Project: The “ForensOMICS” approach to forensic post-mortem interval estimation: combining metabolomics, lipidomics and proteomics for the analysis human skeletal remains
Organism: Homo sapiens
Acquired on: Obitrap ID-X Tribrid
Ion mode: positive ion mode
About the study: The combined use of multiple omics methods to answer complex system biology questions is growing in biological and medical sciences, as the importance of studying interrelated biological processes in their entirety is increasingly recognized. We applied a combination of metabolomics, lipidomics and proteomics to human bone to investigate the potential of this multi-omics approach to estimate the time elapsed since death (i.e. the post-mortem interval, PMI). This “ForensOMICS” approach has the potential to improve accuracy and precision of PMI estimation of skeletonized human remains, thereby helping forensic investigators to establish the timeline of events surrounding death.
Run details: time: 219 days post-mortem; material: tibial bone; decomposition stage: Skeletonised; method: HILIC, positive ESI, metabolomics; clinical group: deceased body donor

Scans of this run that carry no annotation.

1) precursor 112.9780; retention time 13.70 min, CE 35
- MEDIUM, 8-33%: 65.901; 100.050
- LARGE, 33-100%: 70.065; 71.952; 96.080

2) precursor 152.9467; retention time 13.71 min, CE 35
- MEDIUM, 8-33%: 70.068
- LARGE, 33-100%: 81.035; 81.870; 85.058; 102.022; 107.000; 108.044; 125.071; 130.016; 133.168

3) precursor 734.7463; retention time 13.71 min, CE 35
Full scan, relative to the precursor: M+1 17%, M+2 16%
- MEDIUM, 8-33%: 132.108; 156.815; 164.939; 191.890; 246.764; 250.938; 344.877; 368.724; 492.843
- LARGE, 33-100%: 214.917; 232.927; 362.886; 474.832; 604.790

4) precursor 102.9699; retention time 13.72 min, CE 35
- MEDIUM, 8-33%: 50.940; 84.959
- LARGE, 33-100%: 56.965; 86.060

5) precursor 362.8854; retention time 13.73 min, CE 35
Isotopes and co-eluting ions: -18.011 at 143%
- LARGE, 33-100%: 90.866; 116.961; 136.031; 136.037; 140.868; 149.147; 159.920; 188.169; 252.777; 253.757; 278.099

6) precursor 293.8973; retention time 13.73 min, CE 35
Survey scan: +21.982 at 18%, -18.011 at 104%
- LARGE, 33-100%: 59.993; 67.887; 73.974; 129.018; 154.195; 177.943; 254.962

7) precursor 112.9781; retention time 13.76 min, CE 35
- LARGE, 33-100%: 51.457; 56.782; 68.265; 71.952; 74.408; 87.621; 96.080

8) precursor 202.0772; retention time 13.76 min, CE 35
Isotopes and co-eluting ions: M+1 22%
- SMALL, 0-8%: 78.893; 115.879; 155.952; 159.080
- LARGE, 33-100%: 202.077

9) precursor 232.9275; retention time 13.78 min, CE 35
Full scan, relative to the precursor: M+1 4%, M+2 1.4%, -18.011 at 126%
- LARGE, 33-100%: 53.928; 176.939; 188.103; 192.246

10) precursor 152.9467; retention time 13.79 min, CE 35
- LARGE, 33-100%: 61.037; 80.049; 92.979; 95.870; 102.022; 107.000; 108.044; 130.016; 138.957

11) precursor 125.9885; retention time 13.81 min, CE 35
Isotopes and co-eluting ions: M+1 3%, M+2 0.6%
- SMALL, 0-8%: 53.038; 71.012; 125.986
- MEDIUM, 8-33%: 102.970
- LARGE, 33-100%: 56.964; 84.959

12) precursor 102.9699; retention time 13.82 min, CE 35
- MEDIUM, 8-33%: 50.552; 53.993; 55.376; 55.651; 56.964; 58.646; 61.477; 65.628; 70.792; 77.334; 77.367; 91.710
- LARGE, 33-100%: 86.060
